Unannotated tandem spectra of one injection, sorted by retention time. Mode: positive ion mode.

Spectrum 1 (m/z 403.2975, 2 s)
large [above 15% of base peak] | 334.892
small [below 15%] | 189.001, 227.048, 251.107, 255.079, 259.038, 268.769, 276.994, 320.694, 328.905, 343.045, 345.324, 356.952, 361.952, 382.915, 385.809, 386.435

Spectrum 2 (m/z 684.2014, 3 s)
large [above 15% of base peak] | 340.907, 355.088, 428.921
small [below 15%] | 207.042, 266.921, 281.146, 325.098, 358.674

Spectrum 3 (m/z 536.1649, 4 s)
large [above 15% of base peak] | 281.006, 502.850, 518.781
small [below 15%] | 221.182, 298.721

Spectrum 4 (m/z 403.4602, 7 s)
large [above 15% of base peak] | 334.955
small [below 15%] | 240.904, 243.136, 250.950, 253.097, 254.273, 254.952, 257.182, 258.052, 267.116, 267.860, 297.000, 301.311, 318.182, 342.905, 344.994, 356.966, 368.115, 382.954, 385.045, 386.383

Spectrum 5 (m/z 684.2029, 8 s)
large [above 15% of base peak] | 340.943, 355.071, 428.935
small [below 15%] | 221.188, 267.054, 444.958

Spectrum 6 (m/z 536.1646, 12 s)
large [above 15% of base peak] | 281.007, 502.817, 518.702
small [below 15%] | 221.126, 519.308

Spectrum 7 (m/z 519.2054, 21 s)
large [above 15% of base peak] | 281.104, 289.061, 502.941
small [below 15%] | 298.803, 357.206, 359.775, 415.092, 443.414, 451.863, 458.911, 460.041, 474.057, 501.408

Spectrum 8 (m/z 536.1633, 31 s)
large [above 15% of base peak] | 281.015, 502.821, 518.787
small [below 15%] | 221.078

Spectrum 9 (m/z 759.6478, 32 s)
large [above 15% of base peak] | 281.008, 281.964, 430.002, 504.010, 577.251
small [below 15%] | 220.964, 249.000, 341.061, 355.104, 356.091, 429.118, 715.545, 741.353

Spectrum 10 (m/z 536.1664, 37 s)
large [above 15% of base peak] | 281.023, 502.811, 518.788
small [below 15%] | 298.700

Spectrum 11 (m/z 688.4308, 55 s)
large [above 15% of base peak] | 355.858, 431.059, 431.928, 432.859, 625.509
small [below 15%] | 222.818, 267.091, 342.784, 345.200, 357.959, 361.690, 429.273, 653.228

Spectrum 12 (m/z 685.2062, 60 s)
large [above 15% of base peak] | 341.050, 341.988, 356.050, 428.968, 429.957
small [below 15%] | 207.093, 281.054, 284.766, 324.990, 355.090, 651.596, 657.366, 667.558

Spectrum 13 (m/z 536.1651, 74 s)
large [above 15% of base peak] | 280.996, 502.989, 518.740
small [below 15%] | 221.140, 297.049, 502.319

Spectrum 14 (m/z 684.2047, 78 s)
large [above 15% of base peak] | 341.062, 355.108, 428.977
small [below 15%] | 221.167, 266.935, 269.172, 281.043, 325.057, 444.998

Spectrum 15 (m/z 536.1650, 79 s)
large [above 15% of base peak] | 280.992, 502.799, 518.785
small [below 15%] | 221.191, 322.707

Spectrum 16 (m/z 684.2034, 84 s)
large [above 15% of base peak] | 340.998, 355.132, 428.961
small [below 15%] | 207.141, 267.075, 281.120, 444.938

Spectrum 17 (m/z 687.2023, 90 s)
large [above 15% of base peak] | 342.045, 343.127, 344.002, 429.911, 431.113, 432.080, 618.555
small [below 15%] | 267.727, 282.000, 283.046, 326.000, 327.181, 340.945, 356.130, 356.858, 360.409, 429.092, 488.947, 548.636, 666.138

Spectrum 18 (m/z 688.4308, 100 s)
large [above 15% of base peak] | 342.907, 430.130, 430.978, 431.999, 432.977, 542.728
small [below 15%] | 268.953, 342.044, 355.091, 359.227, 560.727, 621.091, 651.784, 655.909

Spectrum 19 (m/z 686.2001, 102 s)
large [above 15% of base peak] | 340.958, 343.033, 357.091, 428.997, 429.978, 431.079
small [below 15%] | 221.188, 267.823, 269.000, 327.051, 342.006, 354.954, 356.072, 360.962, 567.858, 618.034, 668.432

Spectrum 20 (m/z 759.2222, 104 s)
large [above 15% of base peak] | 281.115, 282.098, 341.017, 502.707, 503.897, 563.116, 674.906, 691.116
small [below 15%] | 250.091, 269.091, 285.134, 325.866, 355.182, 355.861, 399.774, 430.009, 553.818, 565.034, 640.909, 659.233, 690.582, 740.318

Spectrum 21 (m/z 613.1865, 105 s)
large [above 15% of base peak] | 355.053, 356.051, 357.009, 358.079
small [below 15%] | 221.043, 222.101, 223.988, 267.226, 268.103, 270.226, 281.176, 282.007, 283.041, 372.037, 374.688, 401.043, 417.959, 434.953, 436.861, 552.955, 579.790

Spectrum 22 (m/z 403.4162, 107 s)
large [above 15% of base peak] | 216.883, 227.143, 329.072, 334.870, 345.072, 356.680, 358.228, 362.045, 367.111, 384.889
small [below 15%] | 177.134, 219.127, 230.818, 237.139, 249.818, 252.943, 267.041, 277.000, 321.130, 330.727, 335.686, 343.233, 372.403

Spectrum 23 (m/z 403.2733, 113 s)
large [above 15% of base peak] | 149.171, 214.957, 216.999, 248.985, 266.918, 275.142, 276.947, 334.740, 352.865, 357.068, 361.893, 366.902, 385.883
small [below 15%] | 174.909, 209.182, 240.860, 286.768, 345.364, 385.091

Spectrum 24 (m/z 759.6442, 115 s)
large [above 15% of base peak] | 281.085, 282.113, 429.953, 503.994
small [below 15%] | 265.091, 266.091, 299.226, 341.161, 355.364, 359.953, 415.947, 429.089, 502.849, 577.760, 691.054

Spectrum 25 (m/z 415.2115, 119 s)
large [above 15% of base peak] | 119.096
small [below 15%] | 127.127, 133.170, 276.995, 294.981, 327.049, 397.336

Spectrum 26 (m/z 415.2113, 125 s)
large [above 15% of base peak] | 119.091, 295.044
small [below 15%] | 127.145, 277.124, 327.068, 397.006

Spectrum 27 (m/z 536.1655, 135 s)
large [above 15% of base peak] | 281.024, 502.857, 518.768
small [below 15%] | 322.782

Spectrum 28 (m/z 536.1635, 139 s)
large [above 15% of base peak] | 281.001, 502.831, 518.807
small [below 15%] | 221.174, 298.951, 517.998

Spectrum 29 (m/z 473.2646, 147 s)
large [above 15% of base peak] | 336.823, 404.866, 426.846, 428.224
small [below 15%] | 123.000, 165.000, 259.955, 290.727, 312.960, 322.675, 326.853, 388.182, 406.000, 455.145, 455.864

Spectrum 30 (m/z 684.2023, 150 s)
large [above 15% of base peak] | 341.054, 355.079, 429.059
small [below 15%] | 221.171, 267.070, 444.903

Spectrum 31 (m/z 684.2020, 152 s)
large [above 15% of base peak] | 341.025, 355.013, 428.964
small [below 15%] | 267.056, 281.063, 358.385, 666.875

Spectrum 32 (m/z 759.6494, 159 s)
large [above 15% of base peak] | 264.956, 281.125, 282.022, 341.048, 429.976, 503.509, 504.119
small [below 15%] | 266.909, 298.686, 299.364, 312.774, 355.041, 428.967, 691.774, 712.455

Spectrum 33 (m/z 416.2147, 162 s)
large [above 15% of base peak] | 120.147, 296.107, 371.010
small [below 15%] | 127.099, 128.159, 133.144, 173.143, 218.028, 247.154, 248.133, 277.117, 278.011, 280.278, 295.116, 327.016, 328.007, 328.997, 344.862, 347.954, 355.917, 358.033, 370.197, 398.158, 398.916

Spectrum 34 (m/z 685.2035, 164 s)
large [above 15% of base peak] | 341.094, 341.933, 356.160, 429.059, 429.950
small [below 15%] | 267.120, 267.950, 281.267, 281.952, 285.134, 325.828, 354.987, 502.997, 503.906, 616.927, 639.675, 667.321

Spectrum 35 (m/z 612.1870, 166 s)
large [above 15% of base peak] | 355.116, 356.050, 357.003
small [below 15%] | 221.182, 223.238, 266.998, 268.067, 269.066, 280.971, 282.134, 283.098, 373.027, 417.030, 491.015, 578.584, 591.526, 594.466

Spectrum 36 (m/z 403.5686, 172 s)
large [above 15% of base peak] | 329.040, 334.928, 335.852, 343.160
small [below 15%] | 160.133, 175.044, 215.140, 216.773, 227.050, 240.826, 251.035, 255.045, 266.862, 334.376, 338.684, 344.971, 357.952, 375.229, 376.315, 385.286, 386.113

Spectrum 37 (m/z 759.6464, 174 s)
large [above 15% of base peak] | 281.083, 282.127, 356.160, 429.185, 430.128, 502.815, 503.995, 690.566
small [below 15%] | 207.046, 221.182, 265.091, 267.183, 296.091, 340.732, 341.992, 355.129, 415.143, 415.779, 416.317, 504.853, 527.449, 689.959, 691.673, 719.268, 741.636

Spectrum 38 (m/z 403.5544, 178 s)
large [above 15% of base peak] | 190.006, 276.999, 334.862
small [below 15%] | 219.138, 227.000, 243.128, 266.727, 289.133, 328.403, 329.001, 333.238, 339.322, 340.221, 343.006, 344.059, 350.818, 359.866, 368.130, 385.436, 386.187

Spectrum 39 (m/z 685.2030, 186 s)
large [above 15% of base peak] | 340.979, 342.011, 356.164, 428.936, 429.976
small [below 15%] | 206.957, 221.051, 267.132, 281.077, 354.969, 359.438, 566.722, 616.680, 624.919, 638.851

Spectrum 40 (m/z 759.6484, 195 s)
large [above 15% of base peak] | 281.147, 282.121, 341.142, 342.135, 430.196, 504.048
small [below 15%] | 208.132, 248.863, 264.966, 267.946, 326.006, 355.182, 356.000, 369.046, 429.062, 429.684, 496.858, 502.914, 503.499, 690.779, 700.502, 741.684

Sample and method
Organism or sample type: Mus musculus
Acquired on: LTQ-FT Thermo Scientific
Material: hepatocyte lipid droplets
Method: TG positive mode LC-MS, LTQ ion trap
Treatment: fed normal chow diet
Genotype: wild type
Title: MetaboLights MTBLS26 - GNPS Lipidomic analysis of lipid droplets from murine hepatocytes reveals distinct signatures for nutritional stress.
